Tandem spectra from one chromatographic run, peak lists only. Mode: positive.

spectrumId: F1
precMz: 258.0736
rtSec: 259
msms:
  240.053: 15
  236.080: 12
  228.054: 46
  218.070: 100
  210.044: 21
  202.002: 8
  200.059: 49
  182.034: 6
  174.007: 14
  164.023: 53
  155.997: 12
  146.013: 79
  128.002: 45
  104.107: 7

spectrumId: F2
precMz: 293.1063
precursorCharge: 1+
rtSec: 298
msms:
  273.137: 5
  264.099: 100
  263.092: 42
  260.037: 5
  253.084: 6
  248.128: 5
  223.072: 23
  222.070: 9
  218.990: 4
  156.034: 5
  83.050: 7
  72.081: 4

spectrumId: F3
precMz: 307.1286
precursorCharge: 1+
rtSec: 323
msms:
  291.129: 70
  267.097: 6
  260.112: 8
  246.132: 100
  245.128: 7
  214.108: 6
  159.064: 6
  147.064: 12
  146.061: 9

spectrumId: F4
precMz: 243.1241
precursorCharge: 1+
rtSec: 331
msms:
  243.124: 100
  197.129: 11
  123.117: 4
  102.092: 9
  98.985: 7
  86.097: 6
  72.081: 13

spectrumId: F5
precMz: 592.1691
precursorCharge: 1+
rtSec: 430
msms:
  498.859: 4
  301.302: 4
  229.069: 4
  228.067: 4
  214.070: 5
  213.066: 6
  173.036: 3
  121.048: 38
  120.045: 100
  95.033: 4
  94.029: 17
  92.031: 7

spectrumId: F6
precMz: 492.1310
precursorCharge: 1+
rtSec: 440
msms:
  486.653: 5
  414.972: 4
  350.158: 4
  263.078: 4
  251.115: 100
  250.112: 53
  195.052: 12
  194.050: 21
  183.053: 28
  182.050: 37
  98.984: 4
  90.011: 3
  86.097: 4
  83.945: 3

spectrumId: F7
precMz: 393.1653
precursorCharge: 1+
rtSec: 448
msms:
  272.226: 4
  247.116: 100
  246.112: 35
  184.074: 4
  161.169: 4
  121.048: 29
  120.045: 55
  86.097: 5
  72.081: 4

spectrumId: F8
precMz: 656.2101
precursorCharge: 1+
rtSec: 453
msms:
  248.063: 9
  247.060: 10
  225.016: 6
  141.091: 3
  136.076: 3
  122.032: 30
  121.029: 100
  109.029: 3
  100.084: 5
  99.081: 19
  81.070: 4

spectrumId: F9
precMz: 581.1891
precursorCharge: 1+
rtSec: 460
msms:
  203.090: 5
  202.087: 6
  121.048: 35
  120.045: 100
  84.053: 4
  83.050: 17
  55.055: 4

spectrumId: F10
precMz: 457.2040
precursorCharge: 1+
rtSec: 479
msms:
  328.145: 100
  327.142: 48
  227.083: 7
  157.836: 6
  86.097: 15

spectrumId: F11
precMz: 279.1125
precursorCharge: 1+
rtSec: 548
msms:
  262.106: 6
  205.069: 23
  204.066: 15
  177.074: 100
  176.071: 73
  131.069: 3
  130.066: 3
  120.081: 5

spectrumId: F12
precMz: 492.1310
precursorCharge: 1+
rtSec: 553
msms:
  413.168: 2
  251.115: 100
  250.112: 52
  195.053: 27
  194.050: 34
  183.053: 32
  182.050: 54
  121.029: 5
  98.985: 5

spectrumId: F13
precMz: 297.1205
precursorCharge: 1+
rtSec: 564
msms:
  297.121: 100
  283.030: 39
  281.051: 52
  236.153: 9
  171.996: 9
  88.972: 7
  73.047: 10

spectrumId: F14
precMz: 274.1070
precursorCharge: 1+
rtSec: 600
msms:
  163.058: 7
  162.055: 5
  145.048: 100
  144.045: 73
  119.069: 3
  118.066: 2
  113.060: 4
  96.053: 2
  95.050: 2
  92.038: 3
  84.053: 7
  83.050: 12

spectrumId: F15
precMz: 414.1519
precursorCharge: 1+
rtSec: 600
msms:
  315.103: 11
  297.093: 44
  296.090: 9
  254.109: 12
  253.105: 13
  184.074: 6
  177.989: 5
  145.048: 18
  144.045: 21
  142.056: 30
  141.052: 100
  135.042: 10
  55.063: 4

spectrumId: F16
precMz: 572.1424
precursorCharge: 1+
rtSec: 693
msms:
  213.065: 2
  154.050: 2
  121.048: 28
  120.045: 100
  118.066: 2
  95.033: 4
  94.029: 22
  92.050: 2

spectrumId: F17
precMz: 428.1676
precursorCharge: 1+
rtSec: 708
msms:
  425.348: 20
  340.289: 20
  297.095: 21
  272.183: 19
  268.124: 100
  267.120: 68
  183.063: 33
  140.011: 18
  92.037: 25
  70.905: 15

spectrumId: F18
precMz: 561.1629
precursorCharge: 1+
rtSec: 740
msms:
  229.068: 2
  203.090: 3
  202.085: 4
  184.075: 2
  121.048: 34
  120.045: 100
  84.053: 6
  83.050: 24
  55.055: 6

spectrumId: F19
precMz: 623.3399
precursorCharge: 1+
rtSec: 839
msms:
  506.546: 27
  373.419: 30
  326.165: 76
  325.161: 71
  322.171: 100
  321.167: 77
  184.073: 68
  105.047: 26
  86.096: 29

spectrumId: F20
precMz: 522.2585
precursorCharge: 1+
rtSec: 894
msms:
  480.221: 100
  479.216: 11
  462.211: 27
  400.254: 22
  382.243: 20
  360.261: 17
  195.003: 24
  184.073: 8
  176.992: 13
  164.008: 4
  145.998: 7
  129.055: 5
  120.966: 29
  81.071: 4

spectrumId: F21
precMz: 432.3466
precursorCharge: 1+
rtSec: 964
msms:
  398.314: 57
  397.329: 54
  370.319: 43
  362.326: 19
  352.310: 19
  184.073: 100
  152.057: 78
  95.086: 22
  92.030: 34
  77.008: 14
  63.952: 14

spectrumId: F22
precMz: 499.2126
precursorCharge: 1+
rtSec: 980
msms:
  494.099: 6
  482.206: 100
  364.222: 8
  348.967: 6
  346.214: 52
  228.979: 13
  221.054: 6
  210.968: 13
  184.074: 29
  172.952: 7
  154.942: 8
  152.888: 6
  81.070: 7
  77.878: 5

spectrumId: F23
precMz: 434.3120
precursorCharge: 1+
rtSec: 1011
msms:
  184.074: 7
  153.061: 24
  152.057: 100
  86.097: 3

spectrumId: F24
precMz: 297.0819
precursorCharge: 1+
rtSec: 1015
msms:
  285.027: 49
  283.051: 74
  281.051: 100
  157.185: 11
  72.955: 10

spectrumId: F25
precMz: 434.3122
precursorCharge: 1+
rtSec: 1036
msms:
  184.074: 4
  153.061: 28
  152.057: 100

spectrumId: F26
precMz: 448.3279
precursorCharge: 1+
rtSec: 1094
msms:
  376.809: 4
  285.895: 5
  235.074: 4
  184.074: 15
  171.166: 5
  168.078: 18
  167.077: 49
  166.072: 100
  154.023: 4
  86.097: 5

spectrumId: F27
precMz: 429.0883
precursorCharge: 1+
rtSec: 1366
msms:
  360.029: 100
  359.029: 25
  343.997: 13
  342.019: 17
  325.988: 12
  225.042: 8
  168.057: 14
  167.055: 32
  150.045: 13
  149.045: 45
  92.057: 10
  91.058: 89
  74.047: 10
  73.047: 73

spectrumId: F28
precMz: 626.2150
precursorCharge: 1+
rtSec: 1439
msms:
  359.028: 51
  355.070: 100
  355.026: 10
  341.019: 18
  299.061: 79
  285.010: 99
  281.051: 12
  225.043: 35
  223.064: 66
  167.055: 7
  163.211: 6
  149.045: 11
  91.058: 77
  73.047: 76

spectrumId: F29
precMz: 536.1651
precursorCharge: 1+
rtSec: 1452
msms:
  415.037: 10
  359.029: 11
  344.976: 24
  341.017: 3
  299.062: 100
  281.051: 23
  239.095: 8
  225.043: 6
  223.064: 7
  221.084: 5
  167.055: 34
  149.045: 34
  91.058: 18
  73.047: 19

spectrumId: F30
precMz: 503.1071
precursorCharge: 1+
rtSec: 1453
msms:
  415.037: 8
  359.029: 11
  344.977: 41
  341.019: 3
  326.967: 4
  299.062: 100
  283.031: 5
  281.051: 24
  239.095: 15
  221.085: 8
  167.056: 53
  149.045: 50
  91.058: 33
  73.047: 30

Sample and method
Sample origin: Caenorhabditis elegans
Instrument: Q Exactive HF
Method: MS2 acquisition: inc2
Material: worm body (endo-metabolome)
Genotype: wild type (N2)
Data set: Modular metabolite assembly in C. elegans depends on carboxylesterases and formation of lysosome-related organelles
